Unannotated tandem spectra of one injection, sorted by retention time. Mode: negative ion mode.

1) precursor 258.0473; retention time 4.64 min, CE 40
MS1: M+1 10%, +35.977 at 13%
64.9086, 3; 176.0442, 26; 201.0717, 34; 202.0788, 100;
203.0873, 88; 239.9500, 4

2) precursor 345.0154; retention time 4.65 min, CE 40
59.0138, 44; 69.0467, 3; 99.0063, 4; 141.0170, 40;
201.0716, 29; 202.0788, 100; 203.0309, 4; 203.0872, 77

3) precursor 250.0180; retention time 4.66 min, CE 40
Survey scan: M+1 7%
61.9886, 9; 75.0086, 17; 147.0298, 5; 154.0626, 5;
165.0405, 34; 199.1092, 3; 201.0714, 41; 202.0788, 100;
203.0286, 4; 203.0868, 76; 235.7957, 4

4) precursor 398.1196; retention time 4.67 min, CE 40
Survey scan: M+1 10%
59.0140, 95; 62.9069, 3; 78.9589, 3; 141.0173, 46;
176.8449, 3; 201.0715, 35; 202.0546, 3; 202.0788, 100;
203.0302, 6; 203.0873, 76; 229.7686, 3; 229.9908, 3;
242.0804, 3; 271.8364, 3; 273.1751, 3

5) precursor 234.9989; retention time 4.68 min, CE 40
59.0139, 21; 78.9589, 25; 152.9958, 100; 201.0711, 26;
202.0788, 71; 203.0864, 66

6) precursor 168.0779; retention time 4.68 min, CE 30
78.9592, 100; 168.0784, 9

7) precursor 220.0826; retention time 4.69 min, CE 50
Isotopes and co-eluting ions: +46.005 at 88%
75.0090, 9; 79.0099, 4; 135.0302, 14; 160.0561, 4;
195.9850, 4; 201.0718, 36; 202.0788, 100; 203.0867, 88

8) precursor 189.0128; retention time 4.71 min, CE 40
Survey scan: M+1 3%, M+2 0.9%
61.9884, 100; 74.0248, 6; 104.0354, 15; 189.0131, 3

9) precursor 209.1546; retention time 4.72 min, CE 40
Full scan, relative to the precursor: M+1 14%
66.9430, 4; 120.0221, 8; 121.0296, 31; 124.0078, 4;
201.0721, 36; 202.0788, 100; 203.0867, 96; 209.1550, 43

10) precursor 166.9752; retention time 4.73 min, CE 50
68.9960, 21; 75.0087, 13; 78.9591, 100; 99.0067, 14;
123.1501, 14; 138.9530, 36; 148.9734, 41

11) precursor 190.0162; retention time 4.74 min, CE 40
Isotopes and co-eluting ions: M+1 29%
61.9884, 100; 62.9854, 12; 62.9928, 2; 70.9576, 2;
74.0251, 4; 75.0285, 4; 105.0391, 9; 190.0153, 3

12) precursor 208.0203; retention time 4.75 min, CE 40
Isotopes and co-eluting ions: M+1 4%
59.0141, 4; 98.0228, 6; 144.0288, 5; 179.9959, 3;
201.0722, 30; 202.0788, 100; 202.9789, 3; 203.0871, 90

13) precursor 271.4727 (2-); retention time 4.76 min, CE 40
78.9590, 35; 93.0463, 5; 162.1920, 4; 201.0717, 39;
202.0788, 100; 203.0868, 84; 227.0130, 5; 259.6026, 3;
437.5133, 4; 463.9891, 7

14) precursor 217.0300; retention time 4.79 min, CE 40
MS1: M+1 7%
59.0139, 100; 67.0992, 2; 78.8936, 2; 132.9829, 4;
174.9926, 29; 201.0721, 19; 202.0788, 61; 203.0873, 49

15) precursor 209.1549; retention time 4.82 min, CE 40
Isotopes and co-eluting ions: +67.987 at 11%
120.0224, 6; 121.0295, 23; 201.0718, 41; 202.0788, 100;
203.0873, 77; 209.1547, 22

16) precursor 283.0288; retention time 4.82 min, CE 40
59.0138, 29; 78.9592, 9; 99.9229, 3; 200.9554, 9;
201.0260, 26; 201.0468, 4; 201.0717, 39; 202.0578, 3;
202.0788, 100; 202.1025, 6; 203.0870, 86

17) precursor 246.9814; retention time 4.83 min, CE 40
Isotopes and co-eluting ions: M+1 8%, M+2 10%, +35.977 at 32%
59.0139, 26; 103.0999, 4; 141.0174, 10; 201.0714, 33;
202.0788, 100; 203.0873, 85

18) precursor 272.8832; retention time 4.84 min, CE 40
78.9595, 8; 116.9286, 72; 201.0714, 30; 202.0788, 100;
203.0870, 90; 224.7382, 4; 254.8747, 3; 272.8820, 16

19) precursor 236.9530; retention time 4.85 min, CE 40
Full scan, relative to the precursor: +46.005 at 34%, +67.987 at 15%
59.0141, 12; 100.9339, 3; 116.9287, 100; 194.9821, 6;
201.0715, 29; 202.0788, 79; 203.0868, 68

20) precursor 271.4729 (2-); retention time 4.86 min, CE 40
77.9908, 4; 78.9592, 59; 79.0172, 4; 80.2996, 5;
118.6223, 4; 199.8529, 4; 201.0717, 42; 202.0788, 100;
203.0866, 91; 265.6375, 4; 269.6900, 4; 331.9430, 5;
336.7749, 4; 416.4161, 4; 445.9726, 6; 463.9841, 9

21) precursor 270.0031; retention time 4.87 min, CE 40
110.9505, 3; 163.9772, 8; 165.9925, 7; 191.9824, 4;
201.0719, 31; 202.0788, 100; 203.0872, 71; 223.9955, 4;
226.0136, 4; 270.0051, 4

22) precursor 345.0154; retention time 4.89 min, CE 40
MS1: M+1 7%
52.9247, 3; 59.0139, 59; 141.0171, 55; 191.8573, 4;
201.0717, 30; 202.0788, 100; 203.0867, 80; 243.0061, 4;
246.9816, 4

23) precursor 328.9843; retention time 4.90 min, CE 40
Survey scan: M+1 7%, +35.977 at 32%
59.0139, 45; 136.1718, 4; 141.0167, 24; 182.9883, 4;
201.0718, 25; 202.0788, 100; 203.0869, 89; 246.9810, 22;
254.9805, 4

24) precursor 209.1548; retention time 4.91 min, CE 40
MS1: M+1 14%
54.9414, 3; 121.0297, 22; 201.0708, 35; 202.0788, 100;
203.0869, 90; 209.1547, 20

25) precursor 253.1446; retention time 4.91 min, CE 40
164.0975, 4; 201.0716, 38; 202.0788, 100; 203.0868, 84;
209.1553, 12

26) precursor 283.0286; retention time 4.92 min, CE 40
59.0139, 35; 78.9593, 10; 200.9549, 8; 201.0256, 26;
201.0715, 34; 202.0788, 100; 203.0870, 87

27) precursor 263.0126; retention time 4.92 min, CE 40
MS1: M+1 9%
59.0140, 34; 97.0654, 4; 141.0176, 13; 201.0715, 34;
202.0788, 100; 203.0871, 84

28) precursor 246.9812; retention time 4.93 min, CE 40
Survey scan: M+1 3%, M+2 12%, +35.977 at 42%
50.8968, 4; 59.0140, 27; 141.0175, 11; 201.0714, 32;
202.0788, 100; 203.0871, 81

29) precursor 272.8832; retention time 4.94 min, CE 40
78.9591, 8; 116.9287, 52; 135.8454, 3; 201.0720, 34;
202.0788, 100; 202.1028, 4; 203.0870, 79; 272.8845, 11

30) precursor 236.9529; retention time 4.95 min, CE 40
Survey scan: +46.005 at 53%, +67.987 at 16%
58.9437, 3; 59.0140, 8; 100.9341, 4; 116.9287, 94;
135.8656, 3; 194.9825, 9; 198.1108, 3; 201.0720, 35;
202.0788, 100; 202.9768, 4; 203.0868, 82; 221.2344, 3

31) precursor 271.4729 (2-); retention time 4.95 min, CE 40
53.6424, 3; 56.4232, 3; 59.1768, 3; 68.0418, 3;
78.9591, 54; 102.2980, 3; 132.6364, 3; 201.0237, 4;
201.0715, 35; 202.0788, 100; 202.1030, 5; 203.0869, 88;
225.2519, 3; 227.0107, 4; 331.9470, 5; 445.9759, 5;
463.4654, 3; 463.9872, 10; 487.2196, 3

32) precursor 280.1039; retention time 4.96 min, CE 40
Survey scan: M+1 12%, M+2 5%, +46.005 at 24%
59.0140, 6; 64.9009, 3; 73.8922, 3; 100.0402, 3;
129.0203, 3; 195.0504, 6; 201.0712, 32; 202.0788, 100;
203.0277, 3; 203.0865, 82

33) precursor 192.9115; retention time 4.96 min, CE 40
59.0139, 18; 174.9009, 39; 192.9113, 100

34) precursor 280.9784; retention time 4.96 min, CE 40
53.9585, 3; 62.9363, 3; 89.9454, 3; 116.9728, 7;
201.0714, 35; 202.0788, 100; 203.0872, 86; 275.2110, 3

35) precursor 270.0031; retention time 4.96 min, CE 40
121.9208, 3; 138.0689, 3; 163.9771, 7; 165.9917, 6;
201.0718, 38; 202.0788, 100; 202.1028, 5; 202.9771, 5;
203.0870, 79; 223.9984, 6; 226.0140, 4; 228.1172, 3

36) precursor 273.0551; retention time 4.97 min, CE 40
78.9592, 8; 116.9285, 56; 201.0716, 31; 202.0788, 100;
202.9778, 4; 203.0866, 82

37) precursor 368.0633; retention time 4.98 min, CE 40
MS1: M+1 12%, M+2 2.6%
61.9885, 5; 79.9575, 7; 80.9655, 5; 101.9408, 3;
124.0075, 3; 136.0069, 5; 166.0181, 43; 188.0002, 8;
199.9985, 4; 201.0713, 32; 202.0788, 100; 203.0871, 71;
218.0112, 7; 286.0606, 7; 308.0427, 3

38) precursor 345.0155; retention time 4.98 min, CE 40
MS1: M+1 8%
59.0138, 52; 141.0170, 36; 201.0711, 31; 202.0788, 100;
203.0867, 74; 246.9846, 4

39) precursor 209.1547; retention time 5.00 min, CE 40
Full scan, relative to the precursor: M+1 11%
77.8941, 3; 121.0294, 14; 124.0074, 3; 201.0717, 33;
202.0788, 100; 203.0869, 77; 209.1547, 18

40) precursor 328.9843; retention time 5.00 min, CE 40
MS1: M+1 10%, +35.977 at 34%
56.0547, 3; 59.0139, 36; 141.0168, 21; 162.9827, 4;
179.0659, 3; 201.0714, 36; 202.0788, 100; 203.0873, 90;
246.9811, 17

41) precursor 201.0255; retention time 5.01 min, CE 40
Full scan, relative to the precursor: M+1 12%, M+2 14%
59.0138, 100; 60.0173, 10; 116.9290, 3; 158.0372, 3

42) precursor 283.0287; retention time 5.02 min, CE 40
59.0139, 33; 78.9594, 17; 200.9547, 7; 201.0255, 28;
201.0714, 38; 202.0788, 100; 203.0865, 82; 219.0811, 4

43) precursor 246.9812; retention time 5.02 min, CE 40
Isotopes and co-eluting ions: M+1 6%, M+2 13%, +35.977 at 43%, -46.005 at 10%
58.0528, 4; 59.0139, 28; 141.0171, 7; 201.0711, 40;
202.0788, 100; 203.0870, 84

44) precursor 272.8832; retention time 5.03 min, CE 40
78.9593, 12; 95.9704, 3; 107.0432, 4; 116.9287, 66;
135.1770, 3; 201.0710, 35; 202.0788, 100; 202.1024, 6;
203.0870, 81; 269.7379, 4; 272.8836, 15

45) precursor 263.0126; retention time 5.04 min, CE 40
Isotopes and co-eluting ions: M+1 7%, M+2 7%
59.0139, 38; 62.0198, 3; 141.0172, 13; 143.0817, 4;
201.0715, 39; 202.0788, 100; 203.0871, 78

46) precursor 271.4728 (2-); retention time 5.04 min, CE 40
50.5151, 3; 78.9592, 73; 110.7093, 3; 116.0544, 3;
201.0715, 32; 202.0788, 100; 203.0870, 88; 219.0826, 5;
219.5605, 3; 268.4144, 3; 288.3163, 4; 308.0070, 4;
331.9435, 6; 445.9758, 6; 463.9861, 13

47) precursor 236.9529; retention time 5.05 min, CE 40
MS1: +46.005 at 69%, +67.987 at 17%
59.0141, 12; 89.0401, 3; 99.9261, 4; 100.9339, 4;
116.9287, 98; 162.9154, 5; 194.9827, 10; 201.0719, 37;
202.0788, 100; 203.0869, 87; 220.9774, 3; 225.9866, 3

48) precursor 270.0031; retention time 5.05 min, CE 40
94.9318, 4; 109.9426, 3; 163.9769, 8; 165.9926, 7;
172.9995, 3; 180.0078, 3; 201.0714, 30; 202.0788, 100;
203.0869, 77; 221.9821, 4; 223.9986, 7; 226.0145, 5;
270.0032, 6

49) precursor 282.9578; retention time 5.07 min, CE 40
59.0138, 41; 78.9592, 13; 85.9595, 4; 132.8947, 3;
147.1177, 4; 200.9550, 11; 201.0257, 31; 201.0712, 37;
202.0788, 100; 203.0871, 74

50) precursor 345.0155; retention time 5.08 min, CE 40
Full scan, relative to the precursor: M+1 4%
59.0139, 56; 141.0171, 49; 201.0707, 29; 202.0788, 100;
203.0869, 70; 246.9801, 6; 277.8640, 4

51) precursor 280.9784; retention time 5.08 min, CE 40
51.8972, 3; 116.9728, 9; 130.8451, 4; 183.8790, 3;
201.0714, 30; 202.0788, 100; 203.0866, 75

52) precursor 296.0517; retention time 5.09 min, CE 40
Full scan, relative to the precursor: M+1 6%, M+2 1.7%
75.0091, 2; 78.9591, 72; 116.0352, 9; 140.0118, 57;
152.9959, 13; 162.9660, 3; 201.0713, 10; 202.0788, 37;
203.0871, 28; 214.0486, 100; 214.0749, 4

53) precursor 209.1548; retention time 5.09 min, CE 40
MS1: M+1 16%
79.9366, 4; 109.0214, 4; 120.0216, 5; 121.0298, 24;
201.0715, 29; 202.0788, 100; 203.0870, 82; 209.1549, 22

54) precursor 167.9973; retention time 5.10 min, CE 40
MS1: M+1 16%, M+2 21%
65.9842, 8; 71.0141, 47; 78.9592, 19; 80.9652, 100;
86.0247, 16; 90.8872, 8; 150.9708, 28; 167.9974, 77

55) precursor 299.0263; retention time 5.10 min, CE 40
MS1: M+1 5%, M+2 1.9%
61.9884, 39; 78.9590, 55; 140.0118, 54; 152.9958, 14;
201.0715, 3; 202.0788, 10; 203.0866, 8; 214.0485, 100;
299.0269, 4

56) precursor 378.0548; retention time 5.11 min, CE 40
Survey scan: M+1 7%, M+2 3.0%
78.9591, 63; 140.0120, 39; 152.9962, 9; 160.1975, 4;
162.9656, 11; 201.0714, 38; 202.0788, 100; 203.0865, 83;
214.0489, 98; 216.2631, 3; 222.0030, 6; 296.0406, 20

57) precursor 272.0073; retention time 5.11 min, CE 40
69.0675, 3; 78.9592, 100; 102.9470, 4; 140.0121, 33;
151.9218, 3; 152.9961, 7; 189.9808, 7; 201.0720, 31;
202.0788, 79; 203.0871, 66; 214.0489, 59; 214.0749, 4;
228.0100, 3

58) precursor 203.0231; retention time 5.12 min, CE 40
59.0139, 100; 61.0180, 5; 61.9884, 16; 159.0334, 4;
201.0710, 37; 203.0255, 14

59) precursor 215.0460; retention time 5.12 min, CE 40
78.9591, 100; 140.0119, 35; 141.0159, 23; 152.9960, 7;
153.9993, 9; 201.0715, 2; 202.0788, 6; 203.0867, 5

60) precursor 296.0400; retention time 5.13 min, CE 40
78.9591, 63; 140.0119, 50; 152.9958, 13; 162.9654, 3;
201.0712, 6; 202.0788, 16; 203.0871, 13; 214.0486, 100;
222.0025, 2; 296.0368, 3

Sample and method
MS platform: Thermo Orbitrap Exploris 120
This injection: run type: pooled QC; material: Tumor cells; chromatography: HILIC; Atlantis Premier BEH Z-HILIC Column (2.1 × 100 mm, 1.7 μm)
Data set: Metabolic Flux Analysis of Glycolysis and the Pentose Phosphate Pathway Using U-¹³C-Glucose Stable Isotope Tracing in Wild-type and sgTIGAR HT-29 Cl.16E Cells
